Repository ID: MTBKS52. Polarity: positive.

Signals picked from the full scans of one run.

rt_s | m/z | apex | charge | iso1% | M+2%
1069 | 486.816 | 6.0e1 | - | - | -
1069 | 114.014 | 4.3e1 | - | - | -
1070 | 137.967 | 5.9e1 | - | - | -
1070 | 244.884 | 5.2e1 | - | - | -
1070 | 410.785 | 4.6e1 | - | - | -
1070 | 178.990 | 3.8e1 | - | - | -
1070 | 360.802 | 3.6e1 | - | - | -
1070 | 109.963 | 3.4e1 | - | - | -
1070 | 300.894 | 5.0e1 | - | - | -
1070 | 138.979 | 4.1e1 | - | - | -
1070 | 403.801 | 2.8e1 | - | - | -
1070 | 229.860 | 2.2e1 | - | - | -
1071 | 358.809 | 5.5e1 | - | - | -
1071 | 140.954 | 4.6e1 | - | - | -
1071 | 520.722 | 3.2e1 | - | - | -
1071 | 488.735 | 2.7e1 | - | - | -
1071 | 239.889 | 6.1e1 | - | - | -
1071 | 124.961 | 2.6e1 | - | - | -
1072 | 138.969 | 2.6e1 | - | - | -
1072 | 425.756 | 5.5e1 | - | - | -
1072 | 458.730 | 3.5e1 | - | - | -
1073 | 286.886 | 4.2e1 | - | - | -
1073 | 429.729 | 3.8e1 | - | - | -
1073 | 212.885 | 3.2e1 | - | - | -
1073 | 354.839 | 5.5e1 | - | - | -
1073 | 314.816 | 4.1e1 | - | - | -
1073 | 372.706 | 2.8e1 | - | - | -
1073 | 426.749 | 2.6e1 | - | - | -
1073 | 217.863 | 2.3e1 | - | - | -
1073 | 211.898 | 1.7e1 | - | - | -
1073 | 329.805 | 1.2e1 | - | - | -
1074 | 172.957 | 5.4e1 | - | - | -
1074 | 353.834 | 4.9e1 | - | - | -
1074 | 446.716 | 3.4e1 | - | - | -
1074 | 174.957 | 3.3e1 | - | - | -
1074 | 358.804 | 3.5e1 | - | - | -
1074 | 137.986 | 2.5e1 | - | - | -
1074 | 271.888 | 2.2e1 | - | - | -
1074 | 166.984 | 1.6e1 | - | - | -
1075 | 391.784 | 2.9e1 | - | - | -
1075 | 100.508 | 2.6e1 | - | - | -
1075 | 187.959 | 2.6e1 | - | - | -
1075 | 159.967 | 5.8e1 | - | - | -
1075 | 156.965 | 4.5e1 | - | - | -
1075 | 420.790 | 2.9e1 | - | - | -
1075 | 158.001 | 1.8e1 | - | - | -
1075 | 160.962 | 1.7e1 | - | - | -
1075 | 176.974 | 1.3e1 | - | - | -
1076 | 145.932 | 4.8e1 | - | - | -
1076 | 262.858 | 3.0e1 | - | - | -
1076 | 117.935 | 2.5e1 | - | - | -
1076 | 276.889 | 1.9e1 | - | - | -
1076 | 494.802 | 1.5e1 | - | - | -
1076 | 313.910 | 1.0e1 | - | - | -
1076 | 139.962 | 4.3e1 | - | - | -
1076 | 260.874 | 2.5e1 | - | - | -
1076 | 301.895 | 1.9e1 | - | - | -
1076 | 146.973 | 1.6e1 | - | - | -
1076 | 109.017 | 1.2e1 | - | - | -
1077 | 110.520 | 3.3e1 | - | - | -
1077 | 145.982 | 1.0e1 | - | - | -
1077 | 451.783 | 1.6e1 | - | - | -
1077 | 700.576 | 1.2e1 | - | - | -
1078 | 125.966 | 1.5e1 | - | - | -
1078 | 148.472 | 1.4e1 | - | - | -
1078 | 506.726 | 1.4e1 | - | - | -
1078 | 431.740 | 1.2e1 | - | - | -
1078 | 173.954 | 1.2e1 | - | - | -
1078 | 468.782 | 1.0e1 | - | - | -
1078 | 112.959 | 5.8e1 | - | - | -
1078 | 210.925 | 5.2e1 | - | - | -
1078 | 144.982 | 3.2e1 | - | - | -
1078 | 309.839 | 2.9e1 | - | - | -
1078 | 185.915 | 2.0e1 | - | - | -
1078 | 117.964 | 1.5e1 | - | - | -
1079 | 410.772 | 2.0e1 | - | - | -
1079 | 412.768 | 1.3e1 | - | - | -
1079 | 607.662 | 1.2e1 | - | - | -
1079 | 208.937 | 1.2e1 | - | - | -
1079 | 334.874 | 5.0e1 | - | - | -
1079 | 338.842 | 4.7e1 | - | - | -
1079 | 185.961 | 3.5e1 | - | - | -
1079 | 408.781 | 2.3e1 | - | - | -
1079 | 133.970 | 2.1e1 | - | - | -
1079 | 311.847 | 1.7e1 | - | - | -
1079 | 422.774 | 1.3e1 | - | - | -
1079 | 484.789 | 1.2e1 | - | - | -
1080 | 385.825 | 6.1e1 | - | - | -
1080 | 305.865 | 4.3e1 | - | - | -
1080 | 169.980 | 4.5e1 | - | - | -
1080 | 125.470 | 2.2e1 | - | - | -
1080 | 426.843 | 2.0e1 | - | - | -
1080 | 387.827 | 1.8e1 | - | - | -
1080 | 127.456 | 1.7e1 | - | - | -
1080 | 139.000 | 1.5e1 | - | - | -
1080 | 137.985 | 1.4e1 | - | - | -
1080 | 537.692 | 1.3e1 | - | - | -
1081 | 249.386 | 1.9e1 | - | - | -
1081 | 183.981 | 1.7e1 | - | - | -
1081 | 163.990 | 1.4e1 | - | - | -
1081 | 301.839 | 1.4e1 | - | - | -
1081 | 502.751 | 1.3e1 | - | - | -
1081 | 232.946 | 1.2e1 | - | - | -
1081 | 180.987 | 1.1e1 | - | - | -
1082 | 310.846 | 5.2e1 | - | - | -
1082 | 414.739 | 5.0e1 | - | - | -
1082 | 241.391 | 1.2e1 | - | - | -
1082 | 131.970 | 2.1e1 | - | - | -
1082 | 503.754 | 1.8e1 | - | - | -
1083 | 334.871 | 5.6e1 | - | - | -
1083 | 287.885 | 3.4e1 | - | - | -
1083 | 144.986 | 2.2e1 | - | - | -
1083 | 140.961 | 2.0e1 | - | - | -
1083 | 304.890 | 1.9e1 | - | - | -
1083 | 134.476 | 1.6e1 | - | - | -
1083 | 578.673 | 1.5e1 | - | - | -
1083 | 194.916 | 1.4e1 | - | - | -
1083 | 127.970 | 1.3e1 | - | - | -
1083 | 318.797 | 1.2e1 | - | - | -
1084 | 223.910 | 2.5e1 | - | - | -
1084 | 309.837 | 2.1e1 | - | - | -
1084 | 156.963 | 1.8e1 | - | - | -
1084 | 195.917 | 1.4e1 | - | - | -
1084 | 308.850 | 1.3e1 | - | - | -
1084 | 236.946 | 2.2e1 | - | - | -
1085 | 165.447 | 4.2e1 | - | - | -
1085 | 300.889 | 2.1e1 | - | - | -
1085 | 131.931 | 1.4e1 | - | - | -
1085 | 103.962 | 1.1e1 | - | - | -
1086 | 169.977 | 3.1e1 | - | - | -
1086 | 363.788 | 2.8e1 | - | - | -
1086 | 386.832 | 2.4e1 | - | - | -
1086 | 247.868 | 1.7e1 | - | - | -
1086 | 230.891 | 1.6e1 | - | - | -
1086 | 287.886 | 5.8e1 | - | - | -
1086 | 385.827 | 2.9e1 | - | - | -
1086 | 124.957 | 1.1e1 | - | - | -
1087 | 276.899 | 2.1e1 | - | - | -
1087 | 249.390 | 1.2e1 | - | - | -
1087 | 151.953 | 1.1e1 | - | - | -
1087 | 303.880 | 3.0e1 | - | - | -
1087 | 304.884 | 2.0e1 | - | - | -
1087 | 133.971 | 1.6e1 | - | - | -
1088 | 144.985 | 1.9e1 | - | - | -
1088 | 112.956 | 3.8e1 | - | - | -
1088 | 410.770 | 2.4e1 | - | - | -
1088 | 415.754 | 2.0e1 | - | - | -
1088 | 126.964 | 1.9e1 | - | - | -
1089 | 338.839 | 4.7e1 | - | - | -
1089 | 144.934 | 1.5e1 | - | - | -
1089 | 146.970 | 1.1e1 | - | - | -
1090 | 263.864 | 3.8e1 | - | - | -
1090 | 363.793 | 3.4e1 | - | - | -
1090 | 275.887 | 3.0e1 | - | - | -
1090 | 293.844 | 4.8e1 | - | - | -
1090 | 156.966 | 1.6e1 | - | - | -
1091 | 414.741 | 4.2e1 | - | - | -
1091 | 256.883 | 2.2e1 | - | - | -
1091 | 408.780 | 4.6e1 | - | - | -
1091 | 318.792 | 2.1e1 | - | - | -
1091 | 339.842 | 1.1e1 | - | - | -
1092 | 145.933 | 4.0e1 | - | - | -
1092 | 338.845 | 4.0e1 | - | - | -
1092 | 149.952 | 1.6e1 | - | - | -
1092 | 398.749 | 1.5e1 | - | - | -
1092 | 131.928 | 1.4e1 | - | - | -
1093 | 363.788 | 3.8e1 | - | - | -
1093 | 256.891 | 2.3e1 | - | - | -
1093 | 244.866 | 1.8e1 | - | - | -
1093 | 140.962 | 1.7e1 | - | - | -
1093 | 137.964 | 1.1e1 | - | - | -
1094 | 100.508 | 1.6e1 | - | - | -
1094 | 291.861 | 1.5e1 | - | - | -
1094 | 217.860 | 1.5e1 | - | - | -
1095 | 247.870 | 1.2e1 | - | - | -
1095 | 159.967 | 4.3e1 | - | - | -
1095 | 112.018 | 1.7e1 | - | - | -
1095 | 195.918 | 1.1e1 | - | - | -
1096 | 143.961 | 4.6e1 | - | - | -
1096 | 115.965 | 4.3e1 | - | - | -
1096 | 117.937 | 2.2e1 | - | - | -
1096 | 184.980 | 2.2e1 | - | - | -
1097 | 414.743 | 3.3e1 | - | - | -
1097 | 318.793 | 1.3e1 | - | - | -
1097 | 125.964 | 1.2e1 | - | - | -
1098 | 131.971 | 1.6e1 | - | - | -
1098 | 114.966 | 5.4e1 | - | - | -
1098 | 100.506 | 1.9e1 | - | - | -
1099 | 303.887 | 1.3e1 | - | - | -
1099 | 263.870 | 3.1e1 | 1 | 26 | -
1099 | 117.934 | 2.1e1 | - | - | -
1100 | 182.982 | 5.9e1 | - | - | -
1100 | 210.921 | 1.4e1 | - | - | -
1101 | 259.887 | 2.3e1 | - | - | -
1101 | 490.718 | 1.1e1 | - | - | -
1102 | 135.948 | 1.9e1 | - | - | -
1102 | 276.893 | 1.5e1 | - | - | -
1103 | 112.958 | 2.2e1 | - | - | -
1104 | 145.933 | 3.7e1 | - | - | -
1106 | 263.869 | 3.1e1 | - | - | -
